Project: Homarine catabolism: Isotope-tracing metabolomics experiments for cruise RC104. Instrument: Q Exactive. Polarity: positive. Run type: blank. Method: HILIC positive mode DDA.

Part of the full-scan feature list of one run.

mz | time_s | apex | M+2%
203.993 | 1403 | 2.6e4 | -
186.961 | 1403 | 1.7e4 | -
415.981 | 1403 | 1.2e4 | -
123.016 | 1403 | 1.2e4 | -
123.066 | 1403 | 1.1e4 | -
226.053 | 1403 | 9.1e3 | -
147.008 | 1403 | 7.7e3 | -
200.034 | 1405 | 1.5e4 | -
97.998 | 1405 | 9.9e3 | -
161.059 | 1405 | 9.1e3 | -
114.111 | 1405 | 8.0e3 | -
138.969 | 1406 | 6.0e3 | -
330.975 | 1407 | 1.3e4 | -
123.055 | 1407 | 7.4e3 | -
517.891 | 1409 | 2.0e4 | -
180.073 | 1409 | 1.6e4 | -
186.054 | 1409 | 1.3e4 | -
241.022 | 1409 | 1.1e4 | -
139.028 | 1409 | 1.0e4 | -
386.968 | 1409 | 8.0e3 | -
375.116 | 1409 | 7.9e3 | -
390.939 | 1409 | 7.3e3 | -
279.159 | 1410 | 2.1e4 | -
183.032 | 1410 | 1.1e4 | -
243.016 | 1410 | 1.1e4 | -
226.024 | 1410 | 8.0e3 | -
397.331 | 1410 | 8.0e3 | -
658.865 | 1410 | 6.2e3 | -
164.080 | 1411 | 1.3e4 | -
464.373 | 1411 | 1.3e4 | -
256.975 | 1411 | 1.3e4 | -
125.047 | 1411 | 1.2e4 | -
230.084 | 1411 | 1.1e4 | -
241.999 | 1411 | 1.1e4 | -
111.117 | 1411 | 9.8e3 | -
519.888 | 1411 | 8.5e3 | -
179.054 | 1411 | 8.3e3 | -
234.133 | 1411 | 8.3e3 | -
259.008 | 1411 | 7.9e3 | -
110.060 | 1411 | 7.9e3 | -
107.086 | 1411 | 6.2e3 | -
345.941 | 1413 | 2.2e4 | -
167.043 | 1413 | 1.4e4 | -
238.035 | 1413 | 1.4e4 | -
648.884 | 1413 | 1.0e4 | -
132.102 | 1413 | 7.6e3 | -
287.951 | 1413 | 7.6e3 | -
501.913 | 1414 | 2.3e4 | -
111.541 | 1414 | 1.5e4 | -
192.954 | 1414 | 1.4e4 | -
174.993 | 1414 | 1.4e4 | -
518.892 | 1414 | 8.6e3 | -
223.021 | 1414 | 6.1e3 | -
300.965 | 1416 | 1.2e4 | -
418.952 | 1416 | 8.0e3 | -
142.064 | 1416 | 7.3e3 | -
262.049 | 1416 | 6.3e3 | -
287.221 | 1416 | 6.1e3 | -
214.069 | 1417 | 2.4e4 | -
142.003 | 1417 | 1.6e4 | -
319.114 | 1417 | 1.1e4 | -
197.017 | 1417 | 1.0e4 | -
523.895 | 1417 | 9.6e3 | -
219.971 | 1417 | 8.4e3 | -
122.688 | 1418 | 2.0e4 | -
123.394 | 1418 | 1.8e4 | -
214.901 | 1418 | 1.5e4 | -
260.997 | 1418 | 8.8e3 | -
199.972 | 1418 | 7.8e3 | -
151.112 | 1418 | 7.2e3 | -
225.207 | 1420 | 1.0e4 | -
89.080 | 1420 | 9.9e3 | -
195.088 | 1420 | 6.8e3 | -
98.060 | 1420 | 6.7e3 | -
103.026 | 1420 | 6.7e3 | -
172.116 | 1420 | 6.2e3 | -
77.039 | 1421 | 2.6e4 | -
144.052 | 1421 | 2.5e4 | -
397.971 | 1421 | 1.4e4 | -
203.006 | 1421 | 1.1e4 | -
184.037 | 1421 | 1.1e4 | -
198.055 | 1421 | 9.9e3 | -
115.557 | 1421 | 7.7e3 | -
289.000 | 1423 | 2.2e4 | -
352.980 | 1423 | 1.6e4 | -
279.001 | 1423 | 9.7e3 | -
747.831 | 1423 | 9.7e3 | -
498.914 | 1423 | 9.3e3 | -
141.005 | 1424 | 1.7e4 | -
102.013 | 1424 | 1.5e4 | -
183.081 | 1424 | 1.5e4 | -
89.060 | 1424 | 9.4e3 | -
141.006 | 1424 | 9.3e3 | -
145.019 | 1424 | 9.3e3 | -
226.024 | 1424 | 8.2e3 | -
255.962 | 1424 | 8.2e3 | -
128.953 | 1424 | 7.8e3 | -
346.950 | 1424 | 7.1e3 | -
105.045 | 1426 | 1.9e4 | -
142.002 | 1426 | 1.9e4 | -
